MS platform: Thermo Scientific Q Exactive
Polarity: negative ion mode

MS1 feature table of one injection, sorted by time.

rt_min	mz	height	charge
14.88	381.009	1.1e5	-
14.88	86.025	1.0e5	-
14.88	548.956	8.2e4	-
14.88	222.030	7.1e4	-
14.88	138.987	6.0e4	-
14.91	180.037	4.2e5	-
14.91	186.038	3.8e5	-
14.91	201.020	3.2e5	-
14.91	197.048	2.7e5	-
14.91	343.001	2.5e5	-
14.91	590.967	2.5e5	-
14.91	236.065	2.0e5	-
14.91	137.027	1.6e5	-
14.91	352.213	1.6e5	-
14.91	156.001	1.6e5	-
14.91	267.090	1.4e5	-
14.91	82.003	1.3e5	-
14.91	263.148	1.3e5	-
14.91	136.991	1.0e5	-
14.91	282.057	9.7e4	-
14.91	151.040	9.4e4	-
14.91	103.040	8.8e4	-
14.91	425.004	8.6e4	-
14.91	786.921	8.0e4	-
14.91	117.001	7.3e4	-
14.93	265.075	2.7e5	-
14.93	576.972	2.5e5	-
14.93	516.951	2.1e5	-
14.93	813.014	2.1e5	-
14.93	375.179	1.5e5	-
14.93	638.947	1.3e5	-
14.95	598.954	4.3e5	1
14.95	754.973	2.4e5	-
14.95	606.970	2.2e5	-
14.95	524.995	2.1e5	-
14.95	672.970	2.0e5	-
14.95	412.991	2.0e5	-
14.95	802.952	1.6e5	-
14.95	344.812	1.5e5	-
14.95	494.969	1.4e5	-
14.95	897.943	1.3e5	-
14.95	557.953	1.1e5	-
14.95	463.012	1.0e5	-
14.95	268.041	1.0e5	-
14.95	99.038	5.9e4	-
14.95	125.993	5.2e4	-
14.97	740.978	3.7e5	-
14.97	470.024	3.5e5	-
14.97	710.479	3.3e5	-
14.97	504.970	3.2e5	-
14.97	731.012	3.1e5	-
14.97	565.968	2.0e5	-
14.97	345.220	1.7e5	-
14.97	471.985	1.5e5	-
14.97	836.976	1.5e5	-
14.97	140.981	1.3e5	-
14.97	283.028	1.3e5	-
14.97	388.272	1.1e5	-
14.97	524.966	7.4e4	-
14.97	507.007	7.1e4	-
14.97	426.736	6.2e4	-
14.97	446.063	5.6e4	-
15.00	545.972	4.2e5	-
15.00	688.974	2.6e5	-
15.00	884.955	2.3e5	-
15.00	595.491	2.0e5	-
15.00	299.006	1.6e5	-
15.00	966.958	1.4e5	-
15.00	669.979	1.4e5	-
15.00	918.979	7.3e4	-
15.00	546.473	7.2e4	-
15.00	427.300	6.5e4	-
15.02	140.992	3.4e5	-
15.02	429.023	2.8e5	-
15.02	140.009	1.5e5	-
15.02	374.013	1.5e5	-
15.02	262.877	1.3e5	-
15.03	144.024	4.2e5	-
15.03	751.481	3.1e5	-
15.03	927.968	2.4e5	-
15.03	141.047	2.3e5	-
15.03	863.005	1.8e5	-
15.03	140.989	1.5e5	-
15.03	886.465	1.5e5	-
15.03	331.000	1.4e5	-
15.03	263.149	1.4e5	-
15.03	141.056	1.2e5	-
15.03	720.950	6.7e4	-
15.04	141.041	4.2e5	-
15.04	803.961	3.4e5	-
15.04	885.965	3.2e5	-
15.04	265.016	2.6e5	-
15.04	554.040	2.4e5	-
15.04	647.971	1.9e5	-
15.04	674.980	1.9e5	-
15.04	636.018	1.3e5	-
15.04	592.977	8.3e4	-
15.04	171.027	5.9e4	-
15.04	340.990	4.9e4	-
15.05	140.992	4.1e5	-
15.05	140.985	2.5e5	-
15.05	344.810	1.7e5	-
15.05	141.195	1.3e5	-
15.05	895.018	5.7e4	-
15.06	676.993	2.7e5	-
15.06	945.008	2.6e5	-
15.06	471.008	2.5e5	-
15.06	140.798	1.8e5	-
15.06	203.032	1.5e5	-
15.06	763.964	1.3e5	-
15.06	744.013	8.2e4	-
15.07	792.482	3.0e5	-
15.07	635.990	2.9e5	-
15.07	915.486	2.8e5	-
15.07	280.978	2.6e5	-
15.07	486.006	1.7e5	-
15.07	82.003	1.6e5	-
15.07	751.982	1.5e5	-
15.08	860.994	3.7e5	-
15.08	563.013	3.4e5	-
15.08	955.986	3.1e5	-
15.08	82.003	3.1e5	-
15.08	576.998	3.0e5	-
15.08	717.017	2.1e5	-
15.08	729.974	2.1e5	-
15.08	157.011	2.1e5	-
15.08	621.998	1.7e5	-
15.08	210.007	6.7e4	-
15.09	118.969	3.2e5	-
15.09	669.478	3.2e5	-
15.09	833.985	1.6e5	-
15.09	345.221	1.4e5	-
15.09	968.468	8.4e4	-
15.10	904.984	2.4e5	-
15.10	967.966	2.4e5	-
15.10	155.032	2.1e5	-
15.10	563.514	7.3e4	-
15.10	223.916	1.3e5	-
15.10	142.966	1.3e5	-
15.10	681.961	1.2e5	-
15.10	135.045	1.1e5	-
15.10	504.995	7.2e4	-
15.11	823.006	3.7e5	-
15.11	673.027	3.6e5	-
15.11	554.015	2.9e5	-
15.11	362.982	2.7e5	-
15.11	114.936	2.2e5	-
15.11	92.034	2.0e5	-
15.11	721.959	1.9e5	-
15.11	375.179	1.7e5	-
15.11	526.987	1.6e5	-
15.11	636.992	6.8e4	-
15.12	822.981	3.4e5	-
15.12	628.477	3.1e5	-
15.12	511.026	2.1e5	-
15.12	236.065	2.0e5	-
15.12	143.075	1.5e5	-
15.12	575.983	7.1e4	-
15.12	470.358	6.5e4	-
15.12	568.009	6.1e4	-
15.13	973.527	3.3e5	-
15.13	180.037	2.8e5	-
15.13	305.085	7.2e4	-
15.14	113.993	1.6e5	-
15.14	140.008	1.4e5	-
15.15	265.016	1.8e5	-
15.15	97.026	5.4e4	-
15.16	905.009	3.5e5	-
15.16	128.004	3.0e5	-
15.16	710.981	1.6e5	-
15.16	83.025	8.4e4	-
15.17	715.539	3.8e5	-
15.17	687.020	3.5e5	-
15.17	646.018	2.5e5	-
15.17	781.003	2.4e5	-
15.17	636.043	2.4e5	-
15.17	703.011	2.0e5	-
15.17	100.010	2.0e5	-
15.17	904.985	2.0e5	-
15.17	636.492	1.9e5	-
15.17	114.936	1.6e5	-
15.17	605.016	1.5e5	-
15.17	185.076	8.1e4	-
15.18	955.986	3.5e5	-
15.18	374.005	2.3e5	-
15.18	826.516	1.6e5	-
15.18	942.997	1.5e5	-
15.18	224.130	1.3e5	-
15.18	867.016	7.6e4	-
15.18	74.024	7.5e4	-
15.18	121.014	7.4e4	-
15.19	534.493	3.4e5	-
15.19	751.482	2.9e5	-
15.19	688.973	1.3e5	-
15.20	963.051	2.3e5	-
15.20	885.963	2.0e5	-
15.20	82.003	1.9e5	-
15.20	305.083	1.5e5	-
15.20	833.984	8.8e4	-
15.20	92.975	7.0e4	-
